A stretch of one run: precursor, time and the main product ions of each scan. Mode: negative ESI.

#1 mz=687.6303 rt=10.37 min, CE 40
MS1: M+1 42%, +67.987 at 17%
255.2365 (100), 300.9707 (92), 301.0129 (52), 431.3969 (50), 73.9967 (29), 250.9159 (28), 169.2128 (24)

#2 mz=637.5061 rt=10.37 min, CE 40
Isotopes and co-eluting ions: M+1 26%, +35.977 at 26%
301.0064 (100), 255.2395 (49), 193.0677 (44), 100.9331 (41), 481.8167 (40)

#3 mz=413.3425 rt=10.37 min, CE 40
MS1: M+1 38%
413.3431 (100), 397.3110 (15), 300.9811 (9), 109.0659 (6), 357.3221 (5), 355.3053 (5), 69.0338 (2), 119.0691 (2), 398.9265 (1), 125.8595 (1), 255.2928 (1)

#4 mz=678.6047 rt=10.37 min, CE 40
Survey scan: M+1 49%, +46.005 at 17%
213.9861 (100), 678.6052 (65), 213.9607 (26), 300.9768 (25), 335.3371 (22), 381.3433 (12), 159.1055 (11), 247.1515 (9), 190.1789 (8), 205.8555 (7)

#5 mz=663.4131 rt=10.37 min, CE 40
112.9844 (100), 595.4203 (55), 385.1978 (53), 255.2372 (37), 323.2257 (31), 248.9628 (24), 300.9876 (23), 459.2054 (20), 488.3339 (15), 301.0373 (12)

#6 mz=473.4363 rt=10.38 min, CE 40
473.4367 (100), 205.1590 (33), 457.2534 (16), 300.9966 (14), 429.3394 (7), 300.9586 (4), 356.2962 (4), 69.0461 (4), 80.9569 (3), 80.0006 (3), 282.1238 (3)

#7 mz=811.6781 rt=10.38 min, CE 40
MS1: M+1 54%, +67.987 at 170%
533.4551 (100), 255.2329 (86), 300.9810 (85), 711.9739 (16), 406.7281 (10), 558.8909 (9), 299.9381 (9), 172.1293 (8), 548.9351 (8), 279.8376 (8)

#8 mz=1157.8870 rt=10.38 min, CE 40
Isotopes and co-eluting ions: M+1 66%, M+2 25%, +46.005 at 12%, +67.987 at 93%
255.2331 (100), 533.4540 (59), 301.0108 (26), 323.2209 (23), 300.9664 (17), 712.9706 (13), 601.4510 (10), 811.6889 (10), 525.7230 (4), 506.9548 (4), 275.0526 (4), 105.9228 (4)

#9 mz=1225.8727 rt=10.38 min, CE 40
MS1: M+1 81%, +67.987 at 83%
255.2329 (100), 533.4557 (49), 217.2398 (44), 323.2209 (41), 669.4396 (14), 811.6672 (11), 300.9820 (10), 879.6656 (9), 601.4434 (8), 303.3276 (7), 281.2563 (6)

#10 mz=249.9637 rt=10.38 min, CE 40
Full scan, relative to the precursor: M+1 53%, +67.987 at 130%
112.9845 (100), 113.9879 (90), 94.8872 (4)

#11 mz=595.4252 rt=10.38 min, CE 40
112.9845 (100), 255.2332 (50), 323.2204 (43), 595.4248 (43), 180.9724 (15), 248.9607 (14), 391.2101 (12), 459.2007 (11), 300.9854 (7), 152.9953 (2), 99.9251 (2), 316.9498 (1), 246.2846 (1), 388.7690 (1)

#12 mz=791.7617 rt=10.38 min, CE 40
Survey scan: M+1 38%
301.0036 (100), 255.2331 (74), 714.5574 (36), 300.9622 (26), 624.8903 (10), 121.8636 (9), 205.8306 (9), 146.1833 (9)

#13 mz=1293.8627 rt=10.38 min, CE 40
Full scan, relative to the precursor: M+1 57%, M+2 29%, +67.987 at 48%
255.2330 (100), 300.9960 (87), 217.1008 (39), 323.2213 (39), 533.4590 (33), 217.0803 (21), 217.1211 (21), 300.9413 (18), 811.6848 (15), 669.4394 (14), 714.7440 (14), 714.5385 (14), 301.0491 (13), 532.7873 (11)

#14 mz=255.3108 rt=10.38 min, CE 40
217.0852 (100)

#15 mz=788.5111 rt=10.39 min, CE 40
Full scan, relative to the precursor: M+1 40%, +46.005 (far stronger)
300.9921 (100), 78.9583 (24), 279.2373 (23), 152.9961 (20), 710.1180 (19), 537.9599 (14), 346.7392 (14), 624.3681 (13), 133.8551 (13), 196.1581 (11)

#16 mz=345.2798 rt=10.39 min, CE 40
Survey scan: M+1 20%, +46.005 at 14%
345.2798 (100), 303.2685 (5), 300.9799 (4), 81.0340 (2), 122.0375 (1), 135.0462 (1), 291.8489 (1), 235.7997 (1)

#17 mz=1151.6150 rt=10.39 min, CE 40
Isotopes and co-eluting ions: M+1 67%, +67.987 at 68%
300.9958 (100), 255.2323 (63), 323.2244 (39), 709.9665 (27), 669.4314 (17), 112.9854 (15), 533.4612 (14), 585.1903 (13), 883.7299 (12), 505.1044 (12), 146.9237 (11), 256.8144 (10)

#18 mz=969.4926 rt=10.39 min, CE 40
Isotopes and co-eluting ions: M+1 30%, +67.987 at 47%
215.0089 (100), 301.0042 (28), 300.9684 (13), 506.9893 (11), 449.4077 (10), 91.0282 (10), 78.9524 (9)

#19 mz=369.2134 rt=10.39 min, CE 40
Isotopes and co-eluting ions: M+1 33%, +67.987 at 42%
369.2131 (100), 341.2184 (52), 313.2227 (42), 255.2332 (23), 301.0087 (22), 300.9667 (8), 311.2092 (7), 164.9281 (6), 253.2190 (6), 327.2027 (6), 324.3462 (4), 288.9928 (4), 100.0952 (4), 130.9458 (3)

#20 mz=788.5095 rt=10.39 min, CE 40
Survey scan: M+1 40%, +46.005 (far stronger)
152.9970 (100), 301.0117 (88), 279.2367 (83), 78.9584 (68), 300.9644 (62), 710.1802 (39), 65.0891 (39), 281.0688 (38), 152.0755 (38), 272.2731 (35)

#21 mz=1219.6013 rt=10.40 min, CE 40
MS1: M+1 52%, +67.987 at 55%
300.9757 (100), 255.2333 (96), 301.0179 (38), 709.8701 (32), 669.4337 (28), 323.2203 (27), 459.1957 (23), 271.8285 (22), 498.0416 (22), 112.9842 (19), 789.2095 (19), 386.4656 (19)

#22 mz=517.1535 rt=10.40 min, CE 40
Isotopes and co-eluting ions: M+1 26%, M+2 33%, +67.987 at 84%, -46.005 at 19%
102.9557 (100), 300.9932 (41), 217.1112 (32), 313.1971 (31), 217.0895 (29), 255.2374 (25), 112.9852 (18), 217.1323 (15), 323.2267 (14), 449.1850 (12), 170.9445 (12)

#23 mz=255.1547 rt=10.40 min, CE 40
255.2328 (100), 255.2037 (3), 255.1896 (2), 255.1722 (2), 255.2683 (1)

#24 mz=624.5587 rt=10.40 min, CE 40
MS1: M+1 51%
624.5578 (100), 214.2437 (86), 214.2705 (49), 300.9809 (32), 281.2885 (24), 327.2928 (15), 586.2153 (10), 471.2938 (9), 519.9172 (9), 181.2218 (9)

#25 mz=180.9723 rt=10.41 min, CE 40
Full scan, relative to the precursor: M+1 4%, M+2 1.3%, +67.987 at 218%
112.9843 (100), 149.0085 (2), 101.0230 (2), 89.0240 (2), 59.0130 (1), 71.0132 (1), 112.9618 (1), 166.0276 (1)

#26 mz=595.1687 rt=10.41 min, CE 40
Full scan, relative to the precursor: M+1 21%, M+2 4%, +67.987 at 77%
112.9844 (100), 255.2329 (54), 323.2206 (47), 248.9605 (15), 391.2109 (14), 459.2057 (13), 180.9724 (13), 152.9966 (4), 300.9750 (3), 301.0092 (2), 255.2042 (2), 292.1594 (2), 524.9133 (1), 523.1826 (1)

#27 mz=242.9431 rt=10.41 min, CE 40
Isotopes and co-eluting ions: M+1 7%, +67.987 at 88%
174.9553 (100), 146.9602 (76), 118.9652 (15), 202.9942 (3), 223.0022 (2), 160.9770 (2), 128.9968 (2), 130.9667 (1), 102.9711 (1)

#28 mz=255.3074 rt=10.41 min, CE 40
255.2329 (100), 255.2041 (4), 255.1909 (3), 255.1720 (1)

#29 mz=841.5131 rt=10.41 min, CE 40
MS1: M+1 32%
300.9743 (100), 710.6076 (56), 301.0161 (52), 80.9645 (47), 290.8672 (25), 571.9688 (24), 85.0681 (22), 68.8916 (21)

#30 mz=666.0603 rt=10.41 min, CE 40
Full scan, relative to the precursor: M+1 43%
300.9950 (100), 238.1835 (12), 384.7872 (11), 520.7457 (10), 135.0972 (9), 133.0927 (9), 70.0790 (9)

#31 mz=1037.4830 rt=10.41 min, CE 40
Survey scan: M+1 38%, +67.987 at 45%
218.0889 (100), 300.9825 (26), 833.5379 (24), 141.1627 (18), 582.6462 (17), 591.9924 (17), 368.2107 (17), 840.2769 (16), 982.7484 (16), 194.0968 (15)

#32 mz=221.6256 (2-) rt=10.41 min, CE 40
154.9915 (100), 218.0764 (49), 192.9908 (30), 200.9973 (27), 218.1167 (23), 59.0127 (21), 65.7496 (20), 180.9912 (20), 152.9975 (19), 256.4898 (19), 206.0239 (18), 104.9950 (18), 95.3720 (18), 430.2959 (18)

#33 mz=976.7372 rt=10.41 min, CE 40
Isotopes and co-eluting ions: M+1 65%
279.2330 (100), 976.7377 (70), 255.2328 (37), 300.9952 (18), 78.9579 (16), 709.8079 (6), 152.9953 (4), 255.2607 (4), 774.4126 (3), 279.2682 (3), 96.9685 (3)

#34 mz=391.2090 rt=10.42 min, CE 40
255.2328 (100), 152.9948 (17), 323.2207 (6), 112.9845 (3), 78.9579 (2), 300.9787 (1), 255.1683 (1)

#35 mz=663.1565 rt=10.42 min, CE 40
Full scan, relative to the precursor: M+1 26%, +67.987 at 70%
112.9845 (100), 255.2328 (57), 300.9907 (51), 323.2249 (27), 248.9642 (25), 595.4348 (16), 180.9737 (16), 459.2125 (16), 391.2165 (16), 385.1956 (14), 159.1827 (11), 316.9533 (10), 648.0266 (9), 152.9975 (8)

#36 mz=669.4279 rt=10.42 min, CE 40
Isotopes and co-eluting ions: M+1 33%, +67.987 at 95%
255.2328 (100), 323.2204 (57), 391.2235 (17), 533.4530 (15), 301.0082 (14), 112.9845 (13), 152.9970 (9), 300.9670 (7), 78.9583 (7), 534.9463 (3), 653.8727 (3)

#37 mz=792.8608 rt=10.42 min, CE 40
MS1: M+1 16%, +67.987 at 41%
215.9048 (100), 300.9856 (32), 215.8798 (19), 255.2361 (15), 566.9392 (11), 101.0606 (11), 176.1967 (10)

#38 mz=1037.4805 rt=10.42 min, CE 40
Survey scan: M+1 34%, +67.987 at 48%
301.0094 (100), 300.9660 (63), 712.7510 (51), 465.8810 (21), 411.4192 (19), 616.8347 (17), 299.7927 (14)

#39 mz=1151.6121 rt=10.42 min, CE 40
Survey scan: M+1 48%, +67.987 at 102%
255.2368 (100), 300.9645 (86), 301.0223 (68), 323.2232 (37), 150.8419 (30), 712.6497 (29), 80.9474 (27), 580.5119 (27), 490.8459 (26), 452.3687 (25)

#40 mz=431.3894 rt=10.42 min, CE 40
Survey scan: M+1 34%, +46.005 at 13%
431.3894 (100), 389.3785 (5), 214.1767 (3), 214.2030 (1), 81.0335 (1), 122.0372 (1), 301.0098 (1), 300.9678 (1)

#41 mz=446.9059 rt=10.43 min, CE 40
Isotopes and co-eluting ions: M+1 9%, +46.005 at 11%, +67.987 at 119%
174.9554 (100), 242.9431 (49), 146.9601 (45), 300.9954 (14), 310.9347 (7), 225.0090 (6), 118.9660 (5), 433.3171 (3), 433.7477 (3), 242.9175 (3)

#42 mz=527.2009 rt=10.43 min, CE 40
112.9845 (100), 255.2329 (70), 323.2203 (65), 391.2185 (17), 459.2109 (16), 180.9724 (13), 301.0031 (8), 248.9597 (6), 152.9953 (6), 255.2054 (3), 323.1799 (2), 446.9115 (1), 228.1622 (1)

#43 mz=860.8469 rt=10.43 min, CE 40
215.2425 (100), 215.2159 (98), 300.9945 (54), 78.9584 (38), 280.2407 (21), 241.0165 (20), 92.9608 (20), 658.1185 (20), 787.5193 (19), 644.1655 (19), 607.6076 (18), 448.1847 (17)

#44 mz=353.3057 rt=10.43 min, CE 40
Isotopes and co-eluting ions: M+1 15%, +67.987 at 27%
353.3056 (100), 300.9848 (35), 148.9574 (15), 96.9597 (14), 183.0136 (12), 114.9338 (11), 216.9452 (6), 279.2715 (5), 307.3047 (5), 158.9403 (4), 158.9781 (4), 73.9877 (3), 264.9907 (3), 276.3368 (3)

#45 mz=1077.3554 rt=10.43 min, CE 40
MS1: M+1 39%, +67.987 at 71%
300.9948 (100), 709.8817 (27), 112.9856 (17), 106.0436 (11)

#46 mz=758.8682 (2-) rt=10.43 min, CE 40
300.9950 (100), 726.3926 (52), 171.1011 (48), 255.2336 (44), 710.1154 (27), 241.0115 (27), 256.2361 (27), 710.0012 (19), 172.1048 (17), 236.2808 (16), 170.9906 (16), 716.7267 (15), 769.5613 (14), 168.6094 (13)

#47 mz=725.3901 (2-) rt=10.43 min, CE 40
725.3865 (100), 171.1020 (40), 255.2331 (37), 300.9918 (30), 112.9845 (21), 241.0117 (16), 152.9945 (13), 316.9473 (12), 709.9045 (10), 385.1924 (8), 174.9552 (8), 248.9593 (7), 453.1820 (6), 384.9329 (6)

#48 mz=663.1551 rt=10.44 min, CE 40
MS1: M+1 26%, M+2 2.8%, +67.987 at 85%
112.9845 (100), 255.2325 (54), 301.0121 (37), 459.2146 (34), 323.2229 (24), 300.9682 (21), 248.9617 (19), 180.9731 (17), 89.0103 (12), 241.0807 (11), 289.7812 (10), 205.1447 (9), 70.0890 (9), 174.9005 (9)

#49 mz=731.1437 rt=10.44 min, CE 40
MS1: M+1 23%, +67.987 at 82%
112.9845 (100), 255.2360 (74), 301.0069 (42), 248.9614 (30), 323.2234 (25), 724.2474 (24), 78.9584 (23), 180.9726 (23), 459.2039 (22), 255.2087 (20), 58.0574 (19), 249.9290 (19), 62.9618 (18), 135.1208 (18)

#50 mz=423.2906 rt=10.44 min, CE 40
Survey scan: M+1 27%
423.2964 (100), 218.0943 (79), 152.9949 (51), 355.3210 (45), 203.0707 (38), 78.9577 (20), 300.9983 (17), 202.0646 (10), 217.0881 (9), 165.0553 (8), 255.2340 (7), 363.0302 (3), 139.0386 (3), 177.0561 (3)

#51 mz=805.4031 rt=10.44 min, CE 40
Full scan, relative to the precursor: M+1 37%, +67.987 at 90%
301.0054 (100), 255.2357 (80), 323.2252 (49), 112.9854 (43), 399.4469 (26), 196.2344 (25), 653.5136 (22)

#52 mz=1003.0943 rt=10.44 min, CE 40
279.2334 (100), 300.9973 (52), 280.2403 (50), 78.9584 (30), 300.9405 (14), 292.1002 (13), 99.8718 (12), 627.2070 (12), 158.7973 (12), 754.2032 (12), 285.3413 (11), 157.8998 (10), 301.0608 (10)

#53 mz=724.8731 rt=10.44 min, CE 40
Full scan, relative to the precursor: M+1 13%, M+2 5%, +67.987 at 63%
300.9945 (100), 112.9855 (44), 300.9622 (22), 248.9634 (21), 74.0347 (20), 94.0030 (20), 202.2005 (19), 373.3251 (19)

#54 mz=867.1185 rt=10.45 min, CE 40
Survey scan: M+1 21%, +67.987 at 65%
213.7234 (100), 300.9995 (33), 213.7489 (21), 62.4429 (15), 494.3493 (8), 208.4168 (7), 109.2640 (6)

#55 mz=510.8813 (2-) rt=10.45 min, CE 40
102.9557 (100), 238.9317 (53), 215.9977 (40), 112.9847 (35), 306.9184 (34), 248.9637 (13), 170.9459 (13), 301.0060 (10), 374.9117 (8), 282.2551 (8), 442.3098 (5), 938.9445 (5), 768.1923 (5), 138.2198 (4)

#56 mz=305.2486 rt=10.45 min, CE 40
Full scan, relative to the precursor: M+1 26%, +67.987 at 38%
305.2486 (100), 174.9550 (17), 300.9987 (15), 146.9597 (11), 264.9935 (7), 216.9896 (5), 284.9983 (3), 59.0132 (3), 214.9970 (2), 142.0422 (2)

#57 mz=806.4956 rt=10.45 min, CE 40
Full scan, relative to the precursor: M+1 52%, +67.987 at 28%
300.9749 (100), 301.0165 (39), 711.9556 (28), 279.2360 (27), 621.2224 (17), 136.9825 (16), 350.8318 (15), 62.0659 (11)

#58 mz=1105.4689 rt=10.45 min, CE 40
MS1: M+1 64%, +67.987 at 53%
215.1081 (100), 215.0813 (62), 301.0076 (29), 833.5302 (19), 982.4899 (16), 446.3372 (16), 493.4711 (15), 153.1357 (14)

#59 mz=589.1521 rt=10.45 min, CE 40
112.9845 (100), 248.9605 (49), 316.9480 (26), 180.9725 (17), 384.9360 (4), 385.1909 (3), 174.9556 (3), 146.9620 (2), 248.9180 (1), 112.9610 (1)

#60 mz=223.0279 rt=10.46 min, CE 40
223.0280 (100), 74.9896 (9), 149.0088 (8), 206.9968 (4), 93.0001 (2), 202.9950 (1), 182.9897 (1), 116.9959 (1), 112.9856 (1), 154.9948 (1), 110.9758 (1), 92.9947 (1)

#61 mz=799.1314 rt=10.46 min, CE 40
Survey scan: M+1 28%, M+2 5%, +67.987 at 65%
301.0064 (100), 112.9857 (50), 300.9630 (39), 709.8033 (28), 565.1552 (17), 637.4899 (17), 506.7551 (16), 397.6938 (16), 73.9720 (15), 511.1818 (15), 81.0197 (15)

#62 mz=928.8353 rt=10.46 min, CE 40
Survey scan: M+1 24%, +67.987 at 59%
214.4052 (100), 300.9866 (28), 659.4654 (7), 146.3826 (7), 68.4215 (7), 72.4068 (6), 75.8368 (6), 68.1683 (6)

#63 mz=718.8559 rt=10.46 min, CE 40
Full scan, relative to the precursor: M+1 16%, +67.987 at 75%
301.0104 (100), 300.9674 (47), 255.2351 (44), 709.7781 (39), 709.9106 (34), 159.1570 (30), 78.9585 (22)

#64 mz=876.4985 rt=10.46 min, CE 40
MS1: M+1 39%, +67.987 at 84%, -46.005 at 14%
300.9784 (100), 301.0432 (34), 138.8267 (26), 188.7729 (25), 709.8746 (25), 337.6963 (25), 431.8613 (24)

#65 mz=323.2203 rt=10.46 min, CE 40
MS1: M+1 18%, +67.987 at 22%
255.2330 (100), 323.2206 (63), 98.9552 (3), 301.0028 (3)

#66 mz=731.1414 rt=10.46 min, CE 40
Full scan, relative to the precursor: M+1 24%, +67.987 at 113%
214.7774 (100), 255.2366 (47), 214.7513 (45), 112.9855 (42), 301.0019 (36), 248.9628 (15), 326.6767 (12), 152.9959 (12), 252.1939 (12), 623.5836 (11), 698.0714 (11)

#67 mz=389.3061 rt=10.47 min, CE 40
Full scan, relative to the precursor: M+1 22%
389.3063 (100), 123.0440 (72), 321.2104 (37), 81.0334 (24), 96.9590 (15), 300.9780 (7), 110.9753 (3), 206.9381 (1), 288.9886 (1), 297.1895 (1), 269.1302 (1), 127.8621 (1)

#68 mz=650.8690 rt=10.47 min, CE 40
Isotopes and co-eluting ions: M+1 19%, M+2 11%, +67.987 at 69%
300.9933 (100), 174.9565 (23), 312.7990 (11), 344.0143 (11), 159.1600 (11), 92.9645 (11)

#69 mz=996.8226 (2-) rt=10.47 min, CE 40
301.0166 (100), 300.9619 (95), 221.6531 (65), 221.6736 (53), 710.2611 (51), 1412.1414 (46), 913.5121 (39), 1169.3506 (39), 1146.7576 (38), 175.1587 (34), 340.5350 (33), 138.6240 (32)

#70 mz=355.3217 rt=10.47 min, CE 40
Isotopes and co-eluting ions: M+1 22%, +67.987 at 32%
355.3217 (100), 116.9273 (4), 300.9973 (4), 99.9246 (3), 309.3153 (2), 311.2995 (1), 115.9202 (1), 337.3155 (1), 334.9974 (1), 314.9933 (1)

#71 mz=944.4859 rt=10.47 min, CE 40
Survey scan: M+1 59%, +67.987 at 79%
214.7576 (100), 301.0093 (28), 371.7257 (14), 240.0772 (14), 598.0361 (14), 267.1506 (13), 196.9191 (13), 104.9765 (12)

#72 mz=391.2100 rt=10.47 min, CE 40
255.2327 (100), 152.9948 (17), 78.9578 (2), 323.2211 (1), 300.9717 (1), 123.0439 (1)

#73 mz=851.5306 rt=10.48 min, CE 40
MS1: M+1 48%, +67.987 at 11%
301.0071 (100), 78.9583 (45), 271.2316 (38), 281.2512 (36), 241.0116 (32), 356.9445 (30), 249.8954 (26), 169.8668 (24), 190.8935 (24), 292.8634 (24), 316.3755 (24), 615.4835 (22)

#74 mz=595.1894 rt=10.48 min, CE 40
112.9844 (100), 255.2325 (78), 459.2123 (35), 323.2198 (33), 391.2228 (21), 301.0019 (20), 152.9963 (13), 248.9636 (12), 78.9585 (10), 180.9740 (9), 438.9816 (4), 265.7438 (3), 384.0781 (3), 536.7130 (3)

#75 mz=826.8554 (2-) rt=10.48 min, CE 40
279.2328 (100), 766.5381 (70), 301.0010 (18), 710.9926 (8), 281.2484 (5), 277.2181 (4), 1056.5698 (4), 279.1589 (4), 279.2683 (4), 1647.2471 (4), 259.8920 (4), 1069.9663 (3), 385.0285 (3), 269.4989 (3)

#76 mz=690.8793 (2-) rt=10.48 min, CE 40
300.9867 (100), 710.5373 (24), 710.6525 (21), 305.0994 (17), 513.8220 (17), 361.7804 (15), 446.4413 (15), 233.0095 (15), 892.1375 (15), 103.0318 (13), 136.2362 (13), 207.4835 (13), 182.1162 (12)

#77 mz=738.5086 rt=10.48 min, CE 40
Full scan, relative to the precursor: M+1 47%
279.2329 (100), 738.5095 (37), 152.9949 (35), 78.9578 (27), 301.0067 (6), 458.2744 (3), 279.2012 (3), 300.9653 (2), 82.0555 (2), 54.9705 (1)

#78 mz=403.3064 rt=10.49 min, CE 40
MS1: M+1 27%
301.0018 (100), 130.9444 (75), 115.9207 (66), 198.9330 (36), 100.9329 (29), 289.6876 (23), 115.9124 (19), 112.9857 (18)

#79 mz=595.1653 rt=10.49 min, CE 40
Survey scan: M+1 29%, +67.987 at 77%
112.9844 (100), 255.2328 (92), 459.2141 (31), 323.2199 (29), 300.9849 (28), 391.2264 (25), 78.9584 (21), 152.9964 (12), 248.9617 (12), 180.9740 (9), 143.1030 (5), 132.1138 (5)

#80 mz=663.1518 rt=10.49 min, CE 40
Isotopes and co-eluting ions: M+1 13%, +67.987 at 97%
300.9790 (100), 112.9853 (100), 255.2357 (79), 301.0303 (49), 307.3477 (40)

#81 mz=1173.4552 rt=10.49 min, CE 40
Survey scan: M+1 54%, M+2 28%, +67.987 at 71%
214.9437 (100), 300.9750 (21), 833.5240 (11), 584.9632 (8), 514.2258 (8), 112.1510 (8), 270.3286 (7)

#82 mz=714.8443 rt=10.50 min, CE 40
255.2329 (100), 300.9821 (45), 152.9949 (40), 78.9579 (32), 710.4233 (9), 710.5352 (7), 279.2360 (7), 556.8251 (6), 274.2321 (6)

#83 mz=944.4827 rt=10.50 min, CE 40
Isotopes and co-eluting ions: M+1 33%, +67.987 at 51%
301.0125 (100), 577.3071 (63), 241.0375 (57), 126.9443 (52)

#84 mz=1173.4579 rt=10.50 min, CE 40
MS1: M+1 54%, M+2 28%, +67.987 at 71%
300.9869 (100), 301.0392 (24), 1055.7284 (18), 385.4057 (18), 168.8181 (17), 712.3362 (17), 341.2632 (17), 211.9013 (16), 430.4182 (16), 468.1771 (15), 300.9268 (15)

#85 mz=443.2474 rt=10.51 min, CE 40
359.1536 (100), 102.9556 (84), 427.2159 (58), 238.9313 (33), 443.2472 (30), 112.9845 (23), 301.0063 (17), 170.9452 (11), 306.9215 (8), 300.9633 (7), 159.0854 (4), 248.9633 (4), 69.9804 (3), 111.9978 (3)

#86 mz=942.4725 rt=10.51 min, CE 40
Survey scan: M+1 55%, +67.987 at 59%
300.9722 (100), 301.0156 (70), 710.1885 (53), 528.9664 (30), 629.0649 (29), 185.9285 (25), 87.1151 (24), 407.9144 (24)

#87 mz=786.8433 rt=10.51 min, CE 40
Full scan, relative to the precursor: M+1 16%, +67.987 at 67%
215.8492 (100), 215.8764 (81), 301.0092 (25), 248.9519 (21), 274.9025 (18), 399.1804 (17), 418.8341 (16), 65.8977 (15)

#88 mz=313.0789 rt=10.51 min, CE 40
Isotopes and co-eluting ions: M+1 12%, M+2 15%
91.0209 (100), 74.9896 (23), 215.8633 (13), 93.0009 (9), 215.8190 (6), 272.9985 (6), 174.9559 (5), 213.9632 (5), 267.2707 (4), 97.0934 (4), 300.9777 (4), 215.8996 (4), 215.7872 (4), 301.0130 (4)

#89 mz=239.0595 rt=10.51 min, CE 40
223.0280 (100), 102.9557 (39), 91.0209 (8), 74.9897 (6), 222.9923 (3), 112.9854 (3), 149.0103 (3), 239.0633 (3), 206.9991 (2), 93.0008 (2), 178.9935 (1), 190.9936 (1), 218.9890 (1), 219.0097 (1)

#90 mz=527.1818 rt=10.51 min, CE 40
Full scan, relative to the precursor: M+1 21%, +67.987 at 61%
255.2330 (100), 112.9847 (98), 323.2201 (57), 459.2194 (29), 391.2316 (27), 300.9922 (25), 152.9962 (20), 307.3326 (11), 74.9885 (9), 494.4294 (9), 291.9726 (9), 501.5397 (9)

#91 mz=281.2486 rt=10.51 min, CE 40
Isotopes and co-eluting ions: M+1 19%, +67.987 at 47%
281.2487 (100), 215.9643 (1), 240.9933 (1)

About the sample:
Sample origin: Triticum aestivum
Instrument: Thermo Q Exactive HF-X Orbitrap
Extract: 80% methanol
Strain: Zhoumai 22
Method: negative polarity, C18
Material: grain
Sample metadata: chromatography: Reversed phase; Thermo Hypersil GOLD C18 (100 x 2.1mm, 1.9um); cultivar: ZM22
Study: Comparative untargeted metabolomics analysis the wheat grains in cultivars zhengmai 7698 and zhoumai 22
